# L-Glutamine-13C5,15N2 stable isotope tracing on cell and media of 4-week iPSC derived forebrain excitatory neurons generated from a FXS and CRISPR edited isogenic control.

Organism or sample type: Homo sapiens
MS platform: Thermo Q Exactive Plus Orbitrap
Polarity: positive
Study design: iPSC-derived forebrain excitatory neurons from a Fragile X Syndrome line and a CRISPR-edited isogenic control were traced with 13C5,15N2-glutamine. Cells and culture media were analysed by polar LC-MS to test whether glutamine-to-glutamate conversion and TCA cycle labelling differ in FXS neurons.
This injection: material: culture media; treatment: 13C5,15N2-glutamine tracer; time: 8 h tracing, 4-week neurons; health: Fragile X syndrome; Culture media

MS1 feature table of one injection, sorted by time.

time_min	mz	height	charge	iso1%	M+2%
15.48	192.175	3.8e4	-	-	-
15.48	76.040	3.2e4	-	-	-
15.50	129.055	6.8e4	-	-	-
15.50	202.918	4.9e4	-	-	-
15.50	185.117	4.1e4	-	-	-
15.50	164.070	3.5e4	-	-	-
15.53	85.085	5.3e4	-	-	-
15.53	198.124	4.6e4	-	-	-
15.53	132.089	4.1e4	-	-	-
15.53	143.118	3.9e4	-	-	-
15.53	202.886	3.5e4	-	-	-
15.53	98.080	3.4e4	-	-	-
15.55	198.001	5.2e4	-	-	-
15.55	121.101	4.4e4	-	-	-
15.55	180.138	4.0e4	-	-	-
15.55	141.077	3.5e4	-	-	-
15.55	211.108	3.4e4	-	-	-
15.58	71.069	3.6e4	-	-	-
15.60	145.934	4.7e4	-	-	-
15.60	351.937	4.3e4	-	-	-
15.62	178.036	5.2e4	-	-	-
15.62	197.154	3.9e4	-	-	-
15.65	256.984	4.5e4	-	-	-
15.65	107.086	4.3e4	-	-	-
15.65	142.098	4.1e4	-	-	-
15.65	274.994	3.9e4	-	-	-
15.65	392.287	3.7e4	-	-	-
15.65	173.092	3.7e4	-	-	-
15.65	241.216	3.5e4	-	-	-
15.65	212.128	3.2e4	-	-	-
15.65	185.129	3.2e4	-	-	-
15.67	235.180	3.7e4	-	-	-
15.70	212.165	4.7e4	-	-	-
15.74	72.083	7.3e4	-	-	-
15.74	94.046	6.7e4	-	-	-
15.77	177.113	4.7e4	-	-	-
15.77	227.201	4.3e4	-	-	-
15.77	181.108	3.9e4	-	-	-
15.77	398.873	3.5e4	-	-	-
15.79	188.942	5.7e4	-	-	-
